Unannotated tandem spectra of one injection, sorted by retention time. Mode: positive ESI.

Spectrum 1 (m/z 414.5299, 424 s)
- S (> 33 %): 396.2999 382.2854 204.1675 150.1535
- M (8–33 %): 397.2721 383.2683 205.1706 191.1710 151.1284
- W (≤ 8 %): 412.3499 398.3386 384.2410 369.2796 368.3077 354.2453 341.3075 272.1570 253.1359 230.0900 190.2159 178.1024 176.1890 164.0946 157.0826 155.0567 149.1525 148.1104 136.1125

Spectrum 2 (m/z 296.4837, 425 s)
- S (> 33 %): 279.1354
- M (8–33 %): 263.1033 193.0260 191.0561 168.0630 155.0422 153.0945 149.1394 121.1279
- W (≤ 8 %): 280.1262 277.1461 264.0939 245.1930 225.1129 217.1429 209.1529 207.0443 203.0576 201.1560 189.0813 175.1724 167.0804 161.1373 159.0305 137.1170 135.1199 125.1103 109.1099

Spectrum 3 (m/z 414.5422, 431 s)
- S (> 33 %): 397.2685 396.3055 382.2552 204.1748 150.1200
- M (8–33 %): 398.1296 383.2695 272.1699 253.1107 205.1421 151.1513
- W (≤ 8 %): 398.3527 395.1147 384.2163 368.1658 354.2404 340.2921 191.0987 187.0844 178.1506 177.1389 176.1436 164.2059 159.0650 157.1452 142.0980 136.1468 125.0531

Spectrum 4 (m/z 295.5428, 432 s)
- S (> 33 %): 279.1346 277.1295 263.1032 245.1190 207.0988 203.1196 193.0347 155.1136 125.0456
- M (8–33 %): 278.1262 276.0973 237.0415 217.2110 217.0558 189.0799 179.1073 175.1192 167.0944 153.0910 151.1514 149.0063 147.1527 137.1308 135.0786 133.0933 123.1172 121.1544 119.1494

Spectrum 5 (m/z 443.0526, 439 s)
- S (> 33 %): 426.2861 425.2838 423.2777 407.2978
- M (8–33 %): 424.3195 408.2637 405.2294 397.2638 387.2790 355.1909 337.1610 309.1591 301.1370
- W (≤ 8 %): 427.2787 414.3232 406.2245 396.2848 395.3047 389.1955 379.3019 356.1637 343.1977 338.1964 325.1441 321.0946 295.1476 283.2053 281.1437

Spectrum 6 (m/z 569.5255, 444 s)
- S (> 33 %): 509.2532
- M (8–33 %): 510.2458 353.1649
- W (≤ 8 %): 552.1652 511.2478 355.0721

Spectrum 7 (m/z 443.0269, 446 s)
- S (> 33 %): 425.2639 423.2854 407.2751
- M (8–33 %): 426.2776 424.2451 408.2647 405.2494 355.1971 337.1728 325.1769 311.2031
- W (≤ 8 %): 406.3043 397.2348 395.2631 389.2256 387.2627 380.2623 379.2477 371.1622 361.2606 356.1981 329.2068 309.1434 297.1790 291.1663 281.1450 279.1655 265.2033

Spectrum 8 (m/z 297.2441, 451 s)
- S (> 33 %): 279.1733
- M (8–33 %): 280.1177 279.8719 278.1921 277.0902 265.1587 261.1330 247.1835 219.1478 209.1080 201.0732 191.1158 177.0495 173.1215 167.1039 155.0503 153.0383 151.1888 149.0745
- W (≤ 8 %): 277.2412 266.2380 233.1315 205.0545 160.0292 159.1350 145.1364 134.9874 107.1264

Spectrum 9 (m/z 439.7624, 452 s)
- S (> 33 %): 423.2579 421.2212 405.2481
- M (8–33 %): 422.2340 420.2427 404.2394 403.2104 395.2383 387.2061 377.2549 353.1833 351.1270 341.1707 335.1710 327.1447 325.1950 307.1724 283.1398 255.0897
- W (≤ 8 %): 323.1768 317.1953 309.1514 303.1149 299.2137 297.2565 289.1370 265.1224 215.0926

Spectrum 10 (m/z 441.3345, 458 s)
- S (> 33 %): 423.2633 405.2250
- M (8–33 %): 425.2473 424.2497 422.2743 421.2315 406.2102 343.1835 327.1671 325.1583 309.1042 307.1073 291.1686 215.1851
- W (≤ 8 %): 407.2563 395.2997 387.2433 377.2570 353.1818 341.1577 335.1801 311.1934 308.1688 283.1987 281.1339 263.1262 261.1121 255.0550

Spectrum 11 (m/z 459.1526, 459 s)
- S (> 33 %): 441.2358 439.2193 423.2859
- M (8–33 %): 442.2478 440.2320 424.2717 422.2001 421.2828 405.2730 393.1915 359.1773
- W (≤ 8 %): 438.8662 406.2928 403.2034 395.2691 387.2280 381.2311 369.2544 353.1372 341.1723 321.1525 317.1458 301.1887 299.2062 297.1049 277.1059 265.1300 263.1414

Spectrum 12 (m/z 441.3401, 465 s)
- S (> 33 %): 423.2448 405.2585
- M (8–33 %): 425.2281 424.2083 422.2526 421.2472 407.2627 406.2383 404.2032 403.2424 387.1976 377.2576 325.1700 315.1974 309.1316 307.1799 165.1694
- W (≤ 8 %): 395.2971 393.2068 371.1697 365.2795 353.1605 323.1938 291.1590 261.1642 243.0647 233.0831 225.1035

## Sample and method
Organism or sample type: Fungi
Acquired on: amaZon X
Preparation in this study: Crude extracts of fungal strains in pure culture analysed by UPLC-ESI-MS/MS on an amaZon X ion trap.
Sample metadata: material: crude extract of pure fungal culture; setting: root endosphere isolate; method: UPLC-ESI-MS/MS, amaZon X
Dataset: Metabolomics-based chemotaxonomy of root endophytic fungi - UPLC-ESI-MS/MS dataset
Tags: Endophytes, Fungi
